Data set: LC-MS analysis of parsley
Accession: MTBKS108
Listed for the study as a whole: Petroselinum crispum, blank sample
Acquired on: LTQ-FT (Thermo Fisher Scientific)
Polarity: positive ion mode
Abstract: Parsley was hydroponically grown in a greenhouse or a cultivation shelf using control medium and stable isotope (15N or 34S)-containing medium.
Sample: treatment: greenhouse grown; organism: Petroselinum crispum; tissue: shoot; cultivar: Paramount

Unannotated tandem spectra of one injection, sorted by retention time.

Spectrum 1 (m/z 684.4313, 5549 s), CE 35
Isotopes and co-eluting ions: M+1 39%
{"peak_mz": [281.2804, 292.3023, 322.2041, 323.2165, 370.0112, 393.2297, 415.1041, 417.3331, 430.1579, 455.1943, 485.4885, 487.7874, 488.5615, 511.5757, 513.1458, 564.0572, 573.3152, 597.5569, 611.3152, 612.8458, 627.5916, 632.0391, 647.6601, 649.6010, 651.2886, 667.1145, 667.9081, 669.0588],
 "int": [163, 163, 205, 225, 156, 201, 158, 159, 155, 223, 252, 375, 680, 407, 159, 252, 340, 187, 275, 163, 191, 186, 201, 806, 284, 1000, 329, 242]}

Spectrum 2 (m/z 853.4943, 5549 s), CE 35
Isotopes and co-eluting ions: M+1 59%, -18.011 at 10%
{"peak_mz": [281.1429, 292.9592, 305.2180, 307.1672, 358.9220, 373.3665, 389.2190, 401.3779, 479.5550, 483.4043, 491.7191, 493.5765, 529.6014, 543.5125, 547.6346, 551.4226, 593.6131, 600.3185, 667.6417, 687.1838, 693.2670, 739.3630, 751.7501, 765.5399, 779.5051, 791.4493, 817.2646, 835.2573],
 "int": [305, 335, 305, 771, 369, 306, 337, 567, 931, 481, 364, 306, 498, 381, 539, 712, 438, 359, 427, 306, 350, 392, 582, 664, 503, 670, 395, 1000]}

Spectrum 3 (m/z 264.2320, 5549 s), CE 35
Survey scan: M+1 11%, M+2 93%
{"peak_mz": [109.0744, 120.8403, 122.0280, 123.1021, 134.0291, 135.1040, 137.9045, 148.0384, 149.0111, 152.1355, 159.9935, 162.1793, 163.1977, 173.1289, 187.0329, 204.0573, 205.1017, 208.1019, 218.2352, 222.2111, 229.1424, 234.9237, 236.0019, 238.0878, 246.0795, 249.0943, 250.1653, 255.1476],
 "int": [93, 36, 46, 671, 39, 114, 82, 82, 291, 100, 34, 31, 159, 28, 57, 36, 1000, 75, 201, 127, 77, 29, 34, 60, 266, 339, 60, 102]}

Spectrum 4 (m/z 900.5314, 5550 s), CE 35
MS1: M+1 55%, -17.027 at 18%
{"peak_mz": [407.2594, 464.3832, 467.1619, 489.3558, 541.5129, 580.3649, 609.4688, 627.3378, 628.2849, 632.3348, 642.9838, 656.1024, 658.7901, 666.4036, 670.2225, 681.8619, 737.9756, 752.1260, 770.3830, 826.6044, 833.8559, 838.2895, 839.9125, 846.0877, 864.3327, 866.5331, 871.1813, 883.0154],
 "int": [419, 383, 251, 207, 312, 265, 166, 369, 324, 383, 468, 236, 780, 575, 165, 133, 250, 250, 161, 177, 1000, 118, 635, 328, 751, 163, 369, 928]}

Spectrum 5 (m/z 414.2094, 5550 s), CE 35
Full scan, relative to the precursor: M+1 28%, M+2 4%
{"peak_mz": [147.1475, 148.9828, 150.0058, 178.0641, 179.9236, 192.0065, 193.1213, 205.0595, 206.1248, 207.1456, 209.1431, 216.9272, 218.2355, 232.0573, 233.0911, 247.2512, 255.1176, 267.1349, 283.1582, 298.3488, 299.1650, 315.2477, 327.1268, 332.2432, 333.2805, 341.2581, 379.2555, 397.2616],
 "int": [48, 316, 142, 29, 31, 55, 45, 467, 631, 27, 29, 38, 148, 28, 53, 28, 28, 31, 43, 30, 44, 186, 25, 171, 321, 55, 112, 1000]}

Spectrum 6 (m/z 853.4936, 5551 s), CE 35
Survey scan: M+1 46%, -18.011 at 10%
{"peak_mz": [321.2437, 360.2773, 403.3245, 449.4521, 459.5073, 476.1730, 493.1584, 521.5323, 545.6299, 567.1202, 575.2653, 579.5511, 589.5092, 591.4747, 597.3304, 619.3036, 621.4424, 644.8895, 662.9539, 691.5605, 717.0400, 721.3480, 771.1994, 793.5836, 807.5000, 819.0755, 834.8826, 836.0175],
 "int": [241, 340, 269, 467, 673, 227, 308, 471, 481, 577, 268, 269, 354, 325, 388, 332, 381, 438, 413, 254, 283, 766, 550, 1000, 755, 664, 314, 762]}

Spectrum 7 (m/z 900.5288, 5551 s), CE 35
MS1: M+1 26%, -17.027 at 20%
{"peak_mz": [295.2559, 395.0840, 414.0906, 426.6899, 428.3211, 445.1455, 455.2265, 470.0586, 477.9908, 493.4304, 512.3760, 564.4002, 614.4860, 707.4102, 727.9554, 735.5215, 742.3337, 775.3393, 812.5328, 828.7521, 840.6927, 841.4062, 864.2620, 875.4421, 881.9476, 882.8062],
 "int": [271, 123, 197, 259, 251, 480, 174, 238, 181, 396, 184, 221, 160, 221, 369, 307, 307, 642, 564, 135, 589, 172, 466, 284, 333, 1000]}

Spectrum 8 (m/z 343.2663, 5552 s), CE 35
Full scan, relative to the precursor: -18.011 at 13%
{"peak_mz": [109.1241, 119.0119, 123.0086, 133.1653, 137.1378, 153.0159, 160.9904, 163.0217, 165.1671, 175.1216, 247.1426, 249.3054, 255.1473, 273.1617, 283.0405, 287.1112, 301.2566, 307.2066, 325.1799, 326.0805],
 "int": [15, 13, 33, 11, 29, 12, 15, 14, 12, 17, 41, 53, 33, 12, 13, 13, 57, 53, 1000, 11]}

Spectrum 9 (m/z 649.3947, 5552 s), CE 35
{"peak_mz": [271.1042, 307.2686, 313.0323, 391.2495, 417.2511, 425.2899, 429.1989, 431.3839, 448.8016, 475.3042, 477.4922, 487.2997, 489.4083, 503.8508, 517.2912, 519.3123, 520.7130, 531.6525, 549.4462, 563.2907, 587.4885, 589.4808, 591.3797, 593.2162, 603.5153, 605.5327, 613.5168, 631.3761],
 "int": [171, 183, 100, 120, 123, 137, 128, 151, 95, 100, 153, 292, 120, 100, 126, 116, 95, 112, 136, 95, 218, 280, 291, 425, 162, 162, 202, 1000]}

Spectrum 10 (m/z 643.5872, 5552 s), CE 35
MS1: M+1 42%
{"peak_mz": [254.1864, 265.2456, 279.3504, 283.0166, 286.1796, 319.0858, 323.3367, 337.3457, 355.4126, 447.5073, 460.4769, 462.2695, 463.5153, 485.3730, 487.3274, 513.2251, 517.5710, 546.7101, 556.5275, 561.2523, 581.0045, 584.6415, 585.5621, 595.0488, 608.8620, 609.5668, 626.4500, 627.3269],
 "int": [77, 90, 88, 72, 75, 125, 85, 73, 72, 109, 81, 277, 94, 80, 176, 168, 90, 90, 186, 100, 149, 114, 82, 130, 230, 304, 1000, 245]}

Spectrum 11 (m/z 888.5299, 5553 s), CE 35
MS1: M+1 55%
{"peak_mz": [270.2968, 309.2379, 324.9731, 388.1912, 419.2104, 473.3867, 492.3253, 511.4609, 515.5125, 529.5190, 571.3553, 624.3417, 631.2357, 637.7569, 643.7117, 655.1249, 660.3787, 673.3844, 691.3554, 693.9109, 702.5338, 801.3872, 825.3624, 827.7784, 842.9053, 846.0272, 852.9166, 870.5554],
 "int": [41, 34, 95, 57, 61, 76, 38, 77, 71, 1000, 76, 60, 37, 92, 66, 77, 62, 610, 136, 39, 60, 35, 56, 96, 44, 84, 120, 127]}

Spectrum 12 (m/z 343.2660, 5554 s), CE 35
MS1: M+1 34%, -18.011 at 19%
{"peak_mz": [109.1147, 110.9639, 123.0091, 136.8905, 161.0610, 163.1264, 175.2028, 181.1010, 231.1285, 247.1643, 249.2609, 255.2485, 283.1190, 285.3218, 297.2980, 301.1453, 307.1453, 315.3618, 325.1806, 326.9617],
 "int": [24, 16, 20, 30, 14, 15, 28, 18, 12, 16, 31, 14, 25, 11, 14, 61, 53, 22, 1000, 10]}

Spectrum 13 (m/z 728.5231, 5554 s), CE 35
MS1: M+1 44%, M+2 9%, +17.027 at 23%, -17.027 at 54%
{"peak_mz": [220.9606, 322.2471, 351.4002, 373.2380, 439.3492, 457.6628, 513.4425, 527.9543, 528.6065, 531.6364, 540.4839, 548.1296, 549.6633, 565.5031, 594.3990, 599.4938, 647.6249, 665.0792, 668.5264, 679.1645, 682.4150, 693.3810, 699.6341, 709.8135, 710.5762, 711.4658, 713.0966, 713.8103],
 "int": [142, 134, 185, 205, 159, 130, 272, 268, 202, 339, 250, 226, 184, 197, 199, 947, 176, 294, 172, 324, 283, 226, 134, 432, 998, 1000, 266, 151]}

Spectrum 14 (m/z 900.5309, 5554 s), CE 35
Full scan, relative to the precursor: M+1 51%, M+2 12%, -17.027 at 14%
{"peak_mz": [335.2294, 394.9608, 445.2127, 475.1685, 489.2281, 499.5043, 536.2104, 565.1356, 573.2997, 588.5324, 597.2562, 602.7057, 618.2491, 637.6079, 639.6703, 663.3184, 673.6367, 679.4544, 693.6063, 736.9020, 747.1901, 771.5859, 809.4760, 813.8191, 826.7664, 841.6460, 883.6721, 885.4333],
 "int": [294, 392, 470, 497, 353, 575, 383, 686, 960, 314, 294, 490, 495, 372, 595, 392, 353, 353, 670, 1000, 530, 942, 990, 314, 296, 719, 939, 334]}

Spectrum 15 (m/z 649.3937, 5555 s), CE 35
{"peak_mz": [213.0991, 221.2811, 271.1570, 329.2802, 387.2089, 389.1396, 417.2382, 489.5372, 501.4343, 515.4131, 516.9804, 519.2209, 527.2141, 542.5722, 545.5272, 561.4708, 562.5336, 573.4817, 575.4358, 577.5550, 589.4535, 593.3154, 602.4877, 603.3999, 605.1047, 613.2554, 630.7330, 631.4655],
 "int": [77, 128, 213, 176, 137, 291, 186, 95, 99, 90, 178, 109, 88, 144, 86, 112, 75, 81, 130, 109, 361, 329, 105, 106, 88, 109, 121, 1000]}

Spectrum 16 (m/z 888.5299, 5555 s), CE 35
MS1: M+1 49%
{"peak_mz": [269.3256, 323.1027, 370.0239, 377.4122, 413.3892, 425.2620, 426.4600, 437.1325, 443.4211, 455.2189, 511.6765, 528.8168, 529.4470, 533.6087, 574.5474, 605.6381, 608.3876, 619.5835, 637.3964, 655.5393, 673.3290, 691.3282, 699.3950, 744.3994, 788.4882, 790.5785, 816.9216, 870.2158],
 "int": [116, 40, 67, 38, 77, 45, 56, 154, 49, 44, 112, 179, 1000, 51, 38, 87, 44, 44, 71, 148, 706, 136, 54, 45, 54, 78, 55, 91]}

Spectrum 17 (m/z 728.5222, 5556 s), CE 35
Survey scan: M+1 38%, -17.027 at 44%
{"peak_mz": [229.2708, 300.9290, 363.4200, 381.7245, 433.4379, 445.1194, 445.9620, 462.2961, 495.4689, 513.4669, 517.1392, 531.0976, 537.9066, 597.3454, 599.4478, 610.5693, 621.5683, 667.7493, 673.2990, 675.1030, 677.2896, 682.4648, 683.9326, 687.2413, 692.0341, 693.2717, 709.6227, 710.9064],
 "int": [114, 103, 124, 115, 79, 85, 78, 111, 96, 186, 196, 156, 87, 103, 947, 87, 208, 101, 148, 90, 115, 151, 78, 86, 87, 114, 387, 1000]}

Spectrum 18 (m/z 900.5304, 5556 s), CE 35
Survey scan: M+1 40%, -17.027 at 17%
{"peak_mz": [270.9935, 329.0925, 352.9559, 390.7239, 399.3090, 471.1490, 534.4670, 539.3926, 547.3780, 549.4878, 563.1552, 585.2645, 649.6351, 653.8546, 657.6130, 659.5399, 729.9965, 741.8345, 757.2120, 789.3159, 801.0483, 817.7944, 837.6398, 839.8616, 841.2259, 871.9907, 873.8439, 883.5588],
 "int": [993, 469, 827, 292, 804, 412, 308, 909, 755, 373, 309, 413, 480, 430, 395, 1000, 542, 258, 926, 274, 274, 737, 874, 619, 598, 446, 275, 378]}

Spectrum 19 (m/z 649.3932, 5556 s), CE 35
{"peak_mz": [223.1189, 261.1401, 270.9637, 278.9557, 345.0829, 351.4275, 361.1589, 387.1515, 429.4991, 459.2278, 463.3316, 477.4094, 487.4680, 561.3390, 563.6109, 582.1977, 587.3906, 589.4919, 591.6200, 592.5444, 593.2009, 605.4185, 613.4077, 617.7209, 620.1648, 621.5550, 630.7753, 631.4745],
 "int": [160, 137, 282, 160, 130, 184, 123, 190, 119, 180, 134, 235, 194, 150, 140, 178, 383, 225, 143, 357, 520, 303, 340, 191, 130, 164, 165, 1000]}

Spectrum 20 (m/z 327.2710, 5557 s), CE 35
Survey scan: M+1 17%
{"peak_mz": [122.9261, 136.8593, 146.9976, 148.9438, 157.0993, 171.1413, 174.9724, 176.9377, 181.1876, 182.9291, 184.9600, 196.9816, 199.1432, 215.1481, 221.2341, 224.9236, 239.0566, 249.2104, 250.9827, 253.0047, 255.2216, 270.1583, 273.1368, 283.2342, 293.0110, 297.2560, 311.2082, 312.1929],
 "int": [22, 47, 44, 32, 21, 22, 41, 24, 31, 26, 20, 23, 22, 37, 21, 19, 78, 22, 251, 225, 151, 30, 28, 28, 44, 47, 1000, 65]}

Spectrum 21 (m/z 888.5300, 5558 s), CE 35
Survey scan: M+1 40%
{"peak_mz": [355.3653, 407.3494, 419.4171, 427.8162, 437.4119, 463.3301, 483.4286, 511.4467, 527.1792, 529.5166, 531.3597, 588.2242, 597.5552, 643.5344, 673.5301, 676.6791, 690.4216, 691.4675, 697.2796, 753.1930, 784.6844, 787.5291, 800.7432, 829.1468, 844.1617, 844.8807, 853.1033, 871.0170],
 "int": [36, 26, 28, 34, 59, 53, 52, 89, 28, 1000, 59, 32, 30, 28, 316, 34, 27, 71, 46, 29, 29, 33, 48, 37, 31, 31, 53, 30]}

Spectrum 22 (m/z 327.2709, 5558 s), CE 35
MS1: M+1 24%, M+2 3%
{"peak_mz": [116.9545, 130.8922, 134.9904, 137.0742, 138.8166, 149.0396, 181.0593, 182.9055, 185.0894, 196.9881, 199.0597, 201.1617, 214.8540, 220.8730, 227.1840, 241.1355, 251.0671, 252.8885, 255.0786, 269.1875, 270.3163, 283.2899, 293.2043, 297.1031, 300.6792, 308.9756, 311.2186, 312.1671],
 "int": [35, 20, 25, 20, 32, 34, 31, 24, 28, 28, 31, 22, 50, 20, 21, 32, 101, 230, 177, 27, 33, 89, 54, 99, 30, 28, 1000, 52]}

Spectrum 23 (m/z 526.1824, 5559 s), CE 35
{"peak_mz": [181.0884, 188.2092, 229.0145, 237.2230, 311.2976, 320.9000, 326.1921, 340.2217, 351.1622, 356.1588, 365.2183, 384.3469, 396.4302, 423.7421, 451.1579, 457.3895, 461.1927, 464.7764, 465.4216, 466.3894, 475.5658, 477.5687, 479.1170, 480.4725, 489.1807, 507.5677, 508.5521, 509.2993],
 "int": [146, 119, 119, 192, 368, 148, 230, 213, 214, 219, 141, 139, 210, 173, 147, 222, 132, 273, 202, 218, 158, 134, 247, 124, 438, 1000, 215, 294]}

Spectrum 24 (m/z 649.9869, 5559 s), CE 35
{"peak_mz": [261.1755, 271.0119, 388.1933, 393.2852, 405.4033, 459.4594, 487.4206, 491.0981, 517.0692, 537.4664, 543.4216, 545.3974, 549.2183, 559.4207, 575.2951, 577.4965, 587.5190, 589.4333, 590.6515, 591.4221, 592.9099, 593.5109, 606.4494, 613.4601, 614.5709, 617.2673, 631.4257, 632.4385],
 "int": [117, 77, 80, 69, 66, 78, 91, 57, 102, 75, 63, 83, 182, 78, 90, 89, 89, 201, 105, 130, 150, 246, 71, 85, 148, 61, 1000, 90]}

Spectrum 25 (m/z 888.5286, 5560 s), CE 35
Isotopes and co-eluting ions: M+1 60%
{"peak_mz": [399.2015, 419.1627, 420.8796, 453.0563, 467.3014, 477.2922, 529.7975, 530.4873, 562.8940, 585.3155, 615.7835, 638.5062, 643.4052, 656.2117, 660.5303, 674.4370, 675.6010, 682.6737, 684.6453, 688.3162, 707.0327, 787.3365, 791.3774, 828.9645, 836.0399, 845.2194, 859.9879, 861.8159],
 "int": [475, 307, 722, 376, 260, 418, 549, 1000, 369, 352, 383, 396, 357, 293, 271, 484, 260, 483, 429, 617, 349, 449, 383, 282, 259, 473, 271, 282]}

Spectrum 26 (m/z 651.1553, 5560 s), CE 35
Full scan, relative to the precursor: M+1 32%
{"peak_mz": [271.0653, 403.1404, 433.0887, 475.2043, 483.1401, 501.2104, 519.0920, 565.0512, 632.7227, 633.5576],
 "int": [1000, 15, 37, 31, 12, 12, 612, 65, 10, 12]}

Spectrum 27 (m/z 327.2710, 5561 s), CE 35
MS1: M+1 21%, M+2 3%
{"peak_mz": [97.9765, 131.0273, 137.0339, 142.9575, 145.0239, 151.1475, 157.0708, 158.8562, 175.0448, 183.0430, 197.0373, 212.9767, 215.0174, 229.2093, 239.0729, 249.1746, 250.9661, 253.0435, 255.1171, 270.2091, 283.1240, 288.1797, 292.2417, 297.1445, 297.9928, 301.2151, 311.1685, 311.9181],
 "int": [23, 24, 53, 18, 51, 20, 33, 19, 36, 38, 24, 36, 28, 73, 30, 31, 171, 132, 156, 18, 77, 29, 24, 55, 23, 27, 1000, 25]}

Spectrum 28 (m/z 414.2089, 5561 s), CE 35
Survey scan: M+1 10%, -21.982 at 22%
{"peak_mz": [147.1007, 149.1025, 150.9998, 163.1718, 187.1367, 192.0462, 205.1438, 217.2468, 218.1342, 232.0337, 234.1910, 246.2233, 273.7372, 288.1718, 296.1846, 298.3617, 314.1232, 321.7383, 326.2957, 332.1966, 340.0327, 354.4001, 355.1883, 365.1538, 372.2230, 378.2218, 396.3285, 397.2973],
 "int": [113, 268, 18, 17, 20, 208, 1000, 43, 72, 64, 27, 19, 13, 32, 14, 26, 257, 24, 10, 272, 34, 16, 13, 23, 15, 68, 772, 28]}

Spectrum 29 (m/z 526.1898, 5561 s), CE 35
{"peak_mz": [208.8543, 221.0928, 265.0564, 295.2903, 360.1292, 365.0050, 381.2292, 391.4092, 393.4802, 394.3851, 395.1899, 396.3714, 398.0125, 424.4358, 437.1165, 447.4205, 452.3470, 459.3232, 466.2485, 467.3559, 476.9302, 479.4323, 489.5842, 490.1953, 494.7089, 507.6087, 508.3710, 509.3268],
 "int": [211, 462, 221, 154, 205, 358, 370, 272, 519, 191, 133, 147, 184, 243, 147, 158, 427, 376, 1000, 249, 206, 140, 193, 153, 344, 792, 803, 294]}

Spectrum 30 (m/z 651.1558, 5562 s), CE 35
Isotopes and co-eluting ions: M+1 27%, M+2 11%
{"peak_mz": [271.0364, 403.0607, 433.0507, 475.2238, 519.0428, 565.0567, 591.2186, 615.2811, 632.4368, 633.2372],
 "int": [1000, 26, 33, 25, 511, 62, 12, 10, 23, 21]}

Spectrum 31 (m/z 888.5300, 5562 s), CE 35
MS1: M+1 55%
{"peak_mz": [327.0993, 391.4686, 458.8506, 503.3687, 526.9581, 529.3909, 530.5971, 551.3491, 578.7220, 587.5084, 609.6880, 655.4043, 674.2267, 689.5052, 701.4293, 707.0612, 713.2446, 727.0200, 727.6444, 753.5563, 789.3081, 815.4118, 822.4053, 829.1113, 835.9202, 871.0375, 871.8703, 876.2259],
 "int": [1000, 221, 219, 369, 313, 436, 382, 446, 271, 260, 293, 359, 691, 336, 271, 573, 463, 217, 371, 476, 292, 653, 422, 227, 265, 293, 346, 400]}

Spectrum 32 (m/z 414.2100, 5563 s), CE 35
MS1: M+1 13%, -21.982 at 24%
{"peak_mz": [147.0676, 149.0399, 163.0330, 177.1415, 180.2263, 192.0216, 205.1530, 218.0853, 220.1520, 231.9672, 244.7958, 288.0848, 296.2784, 298.2047, 311.3825, 314.2523, 327.8523, 332.2327, 336.1486, 340.2491, 341.3510, 359.0281, 365.1104, 378.4311, 386.2186, 396.1056, 397.1034, 399.3262],
 "int": [86, 300, 19, 25, 33, 175, 1000, 55, 17, 51, 20, 88, 26, 24, 18, 107, 19, 394, 21, 21, 19, 24, 24, 79, 23, 865, 32, 35]}

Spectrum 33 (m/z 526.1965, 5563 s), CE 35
{"peak_mz": [208.1273, 236.2579, 267.8166, 282.2033, 285.0447, 308.9608, 335.3616, 340.9182, 365.0435, 368.2243, 386.1330, 392.9830, 407.2431, 423.3160, 451.6734, 457.2335, 462.1176, 463.9973, 465.2475, 466.4594, 468.1630, 477.4062, 482.3538, 490.5760, 495.3804, 507.7479, 508.3846, 509.3668],
 "int": [478, 259, 244, 452, 208, 305, 453, 342, 403, 333, 331, 275, 487, 290, 208, 259, 281, 353, 257, 257, 644, 214, 270, 723, 292, 617, 1000, 998]}

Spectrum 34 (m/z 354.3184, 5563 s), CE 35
{"peak_mz": [111.1026, 184.9702, 203.2589, 228.9612, 252.8255, 256.2565, 260.0914, 266.9469, 272.2097, 295.2149, 297.2794, 313.2512, 326.3338, 331.0497, 336.2955, 337.3498, 339.1379],
 "int": [12, 12, 33, 12, 12, 20, 17, 27, 15, 42, 20, 1000, 59, 479, 998, 26, 24]}

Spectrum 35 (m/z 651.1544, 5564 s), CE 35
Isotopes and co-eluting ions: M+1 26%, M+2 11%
{"peak_mz": [271.0470, 313.1580, 403.2712, 433.2479, 475.0534, 501.2078, 519.1978, 565.0822, 632.3762, 633.2774],
 "int": [1000, 18, 33, 26, 31, 19, 646, 51, 11, 25]}

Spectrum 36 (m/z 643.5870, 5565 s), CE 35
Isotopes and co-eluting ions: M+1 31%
{"peak_mz": [265.0987, 299.1402, 325.2811, 339.1145, 365.3183, 395.3942, 396.4033, 397.3637, 400.3054, 409.3684, 411.2337, 425.1971, 455.4360, 458.8828, 467.2497, 483.5035, 493.3833, 511.4368, 513.0894, 569.2905, 570.4216, 583.4274, 585.3926, 599.6061, 607.5934, 608.2568, 625.3174, 626.5599],
 "int": [106, 71, 103, 87, 117, 106, 133, 109, 82, 90, 95, 95, 146, 114, 111, 82, 136, 93, 289, 179, 82, 151, 346, 109, 74, 152, 1000, 195]}

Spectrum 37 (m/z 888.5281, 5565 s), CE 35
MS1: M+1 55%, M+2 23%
{"peak_mz": [323.2693, 327.0082, 344.2725, 350.8913, 497.2145, 513.2736, 529.4575, 530.4523, 551.2460, 561.5801, 577.3873, 593.2947, 608.5532, 633.3884, 647.7277, 655.1822, 667.1016, 673.8282, 677.4633, 683.6528, 691.9538, 697.5139, 759.4915, 803.1047, 829.5042, 831.7337, 853.1453, 871.5152],
 "int": [150, 135, 135, 260, 274, 148, 618, 1000, 204, 122, 190, 141, 176, 155, 211, 169, 162, 449, 148, 148, 506, 212, 274, 136, 365, 261, 414, 513]}

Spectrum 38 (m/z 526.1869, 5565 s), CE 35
{"peak_mz": [239.2212, 255.1067, 262.8698, 274.2749, 321.1475, 333.3370, 337.1044, 340.2734, 351.2816, 374.9974, 382.0689, 398.7042, 408.3718, 413.6600, 424.3339, 431.4916, 451.4202, 452.3508, 468.3905, 477.2834, 484.2476, 489.4235, 490.5840, 499.2929, 507.4061, 508.5966, 509.3907, 511.5381],
 "int": [131, 196, 177, 135, 219, 122, 427, 159, 116, 182, 277, 117, 153, 232, 122, 132, 166, 257, 166, 312, 180, 292, 593, 159, 736, 1000, 441, 147]}

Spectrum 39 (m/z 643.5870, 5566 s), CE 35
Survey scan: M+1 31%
{"peak_mz": [227.1790, 238.9869, 241.3011, 245.2949, 281.0531, 295.8895, 309.2305, 321.2149, 379.1696, 403.2350, 420.3618, 433.2220, 481.2792, 490.1354, 554.1789, 561.3092, 580.1682, 581.3212, 582.8795, 585.3257, 586.4792, 591.2888, 598.0624, 608.2084, 609.3910, 618.0907, 626.3358, 627.1696],
 "int": [307, 208, 169, 208, 170, 154, 178, 318, 174, 183, 174, 238, 143, 149, 184, 131, 365, 270, 238, 208, 311, 257, 205, 229, 311, 158, 896, 1000]}

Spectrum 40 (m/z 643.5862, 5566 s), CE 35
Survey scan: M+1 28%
{"peak_mz": [225.0671, 255.2706, 278.1941, 283.2295, 301.9733, 323.0756, 369.1259, 370.9446, 375.1899, 399.2192, 429.3085, 436.9534, 481.5200, 483.1307, 497.2026, 513.1923, 527.4849, 555.1069, 556.2029, 576.5580, 584.0226, 585.3061, 591.8187, 608.1292, 611.2636, 612.4315, 625.5330, 626.3636],
 "int": [158, 174, 119, 182, 152, 123, 328, 120, 127, 256, 214, 151, 223, 148, 146, 233, 138, 147, 141, 245, 324, 292, 158, 119, 303, 134, 1000, 272]}

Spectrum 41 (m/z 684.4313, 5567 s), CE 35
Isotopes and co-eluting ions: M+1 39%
{"peak_mz": [250.0002, 284.0355, 298.3094, 302.0671, 348.4052, 372.3219, 376.3119, 380.1180, 395.1558, 417.0997, 439.2681, 446.3353, 487.4032, 494.1363, 504.8470, 519.4202, 546.4520, 551.2252, 554.3770, 596.4776, 625.3322, 642.0598, 649.1893, 651.3748, 661.8538, 665.8221, 666.8738, 668.0668],
 "int": [145, 289, 259, 191, 186, 155, 240, 302, 260, 192, 199, 149, 395, 154, 282, 192, 142, 175, 137, 182, 237, 151, 529, 240, 136, 415, 1000, 163]}

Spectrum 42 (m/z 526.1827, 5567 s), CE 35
{"peak_mz": [152.0451, 187.0650, 235.0480, 248.9780, 268.0860, 307.1058, 312.0425, 315.2126, 327.2334, 350.1874, 355.2623, 365.1484, 366.3816, 387.2711, 391.3531, 395.4265, 396.0888, 398.1836, 401.4854, 438.3086, 449.5125, 465.1913, 468.3287, 476.5004, 477.9745, 507.3609, 508.5971, 509.3624],
 "int": [153, 117, 106, 149, 101, 148, 126, 117, 113, 152, 123, 161, 222, 91, 247, 110, 398, 187, 96, 240, 122, 238, 148, 126, 93, 1000, 727, 171]}

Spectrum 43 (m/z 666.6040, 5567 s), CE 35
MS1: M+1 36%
{"peak_mz": [271.1609, 287.0431, 363.4110, 367.3209, 383.0997, 405.3690, 407.3652, 417.2296, 449.3577, 473.4930, 477.4700, 479.2302, 485.2993, 495.2885, 505.5099, 535.1898, 539.5294, 545.4852, 549.3488, 577.1864, 579.5621, 593.5334, 599.2772, 633.3250, 635.8362, 639.6686, 649.3608, 650.3596],
 "int": [133, 414, 246, 136, 187, 156, 191, 125, 177, 186, 127, 152, 98, 235, 196, 727, 141, 102, 120, 114, 125, 213, 320, 112, 169, 125, 1000, 98]}

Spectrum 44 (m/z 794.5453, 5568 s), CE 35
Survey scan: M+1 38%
{"peak_mz": [414.1178, 457.3160, 490.4806, 546.2959, 558.9669, 568.4730, 603.6755, 607.4451, 653.6501, 659.6158, 663.3959, 664.7129, 671.2455, 689.4680, 703.8243, 706.5038, 708.4069, 712.9343, 716.3733, 727.3901, 728.4783, 732.2901, 736.3336, 737.6345, 750.9224, 756.1723, 764.2662, 776.3653],
 "int": [770, 494, 1000, 600, 351, 403, 404, 963, 858, 353, 403, 474, 341, 736, 339, 354, 352, 351, 474, 386, 994, 647, 457, 388, 441, 481, 409, 929]}

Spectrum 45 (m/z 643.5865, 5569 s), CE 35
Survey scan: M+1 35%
{"peak_mz": [279.0545, 311.2415, 321.2488, 365.3063, 395.1407, 407.0627, 409.3264, 416.7256, 421.3856, 425.8239, 437.3201, 443.1802, 455.4854, 467.3450, 481.2059, 482.8848, 501.5776, 513.0751, 533.1335, 571.9686, 583.5375, 585.4016, 607.5826, 611.9988, 615.2132, 624.8436, 625.5807, 626.4615],
 "int": [196, 196, 177, 253, 328, 158, 211, 145, 229, 182, 181, 293, 143, 281, 186, 326, 232, 205, 148, 351, 818, 191, 272, 198, 292, 177, 1000, 161]}

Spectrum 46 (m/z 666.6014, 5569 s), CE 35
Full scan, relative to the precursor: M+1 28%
{"peak_mz": [272.3354, 284.0637, 311.0893, 351.2587, 356.1560, 365.8127, 405.4479, 415.3355, 436.2108, 448.7141, 477.1901, 479.3038, 483.9803, 504.3636, 521.4738, 522.3525, 530.4742, 534.4600, 586.0837, 607.5911, 609.6739, 613.4653, 617.5463, 631.2907, 637.6110, 648.2449, 649.1461, 649.7810],
 "int": [132, 178, 155, 76, 91, 111, 85, 129, 120, 117, 146, 94, 225, 102, 97, 222, 106, 129, 119, 98, 205, 123, 114, 261, 85, 1000, 450, 124]}

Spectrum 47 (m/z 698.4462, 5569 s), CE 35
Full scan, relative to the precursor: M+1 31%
{"peak_mz": [237.2696, 269.2930, 272.6971, 297.1924, 318.3472, 391.3496, 471.2433, 483.2677, 483.8957, 485.5861, 488.4227, 492.5126, 501.4015, 519.5039, 546.4585, 566.4584, 568.1274, 592.5396, 594.1838, 595.1000, 638.8375, 645.3445, 662.5522, 663.3047, 669.8351, 679.9509, 681.1103, 682.5144],
 "int": [209, 119, 208, 218, 113, 125, 115, 215, 200, 222, 175, 133, 1000, 149, 112, 129, 132, 115, 175, 346, 154, 351, 297, 285, 142, 474, 236, 313]}

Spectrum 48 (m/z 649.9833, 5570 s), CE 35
{"peak_mz": [267.0151, 271.1923, 292.7741, 365.2944, 385.2097, 459.2032, 462.3922, 465.2457, 499.7068, 508.6823, 519.4747, 529.3655, 547.5927, 551.4568, 562.3716, 563.2061, 574.7411, 575.5300, 589.3363, 591.2861, 592.6107, 593.3016, 603.1606, 613.5123, 621.5021, 631.2709, 631.9984, 632.6201],
 "int": [90, 283, 120, 126, 103, 94, 96, 94, 108, 200, 214, 128, 137, 95, 105, 119, 128, 108, 243, 262, 279, 240, 198, 229, 182, 1000, 250, 150]}

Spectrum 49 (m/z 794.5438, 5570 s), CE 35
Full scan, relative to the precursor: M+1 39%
{"peak_mz": [267.1182, 322.3577, 339.2245, 378.2426, 413.4980, 419.2210, 442.9883, 446.2733, 468.3929, 474.2918, 519.5465, 522.0001, 529.1149, 531.3469, 558.5477, 573.5403, 583.6257, 588.2485, 636.4484, 645.3925, 704.3519, 708.6348, 720.5628, 732.4736, 734.3719, 736.5354, 776.2654, 777.5549],
 "int": [132, 165, 126, 145, 204, 145, 151, 158, 119, 138, 244, 348, 126, 310, 151, 171, 171, 138, 151, 343, 132, 197, 324, 185, 184, 446, 1000, 296]}

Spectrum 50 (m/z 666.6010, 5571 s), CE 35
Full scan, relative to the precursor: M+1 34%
{"peak_mz": [265.1844, 274.1420, 286.9779, 300.3191, 329.2174, 346.1927, 378.2020, 388.3906, 429.0032, 434.4320, 461.2026, 466.3253, 478.0942, 498.2899, 504.5232, 520.3192, 535.1873, 554.3416, 603.1865, 605.7138, 608.2095, 609.3900, 610.6403, 620.5662, 630.9783, 634.2201, 648.3091, 649.4235],
 "int": [116, 101, 159, 104, 79, 84, 86, 106, 116, 91, 153, 88, 82, 104, 101, 84, 117, 134, 173, 132, 116, 100, 93, 82, 126, 114, 1000, 96]}

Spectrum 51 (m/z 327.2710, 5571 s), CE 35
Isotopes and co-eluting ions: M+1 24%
{"peak_mz": [108.9398, 111.0601, 111.9767, 129.1267, 132.0720, 142.9420, 143.9907, 155.0164, 156.1633, 172.1455, 199.9142, 213.9434, 215.8643, 226.8746, 228.1433, 240.2642, 248.7627, 250.0381, 251.8965, 268.0452, 269.3166, 282.1768, 292.2736, 296.2534, 297.1669, 300.2222, 310.1784, 310.9636],
 "int": [14, 12, 16, 14, 14, 24, 12, 21, 13, 13, 13, 61, 11, 21, 33, 20, 17, 57, 22, 20, 27, 59, 61, 11, 37, 27, 1000, 38]}
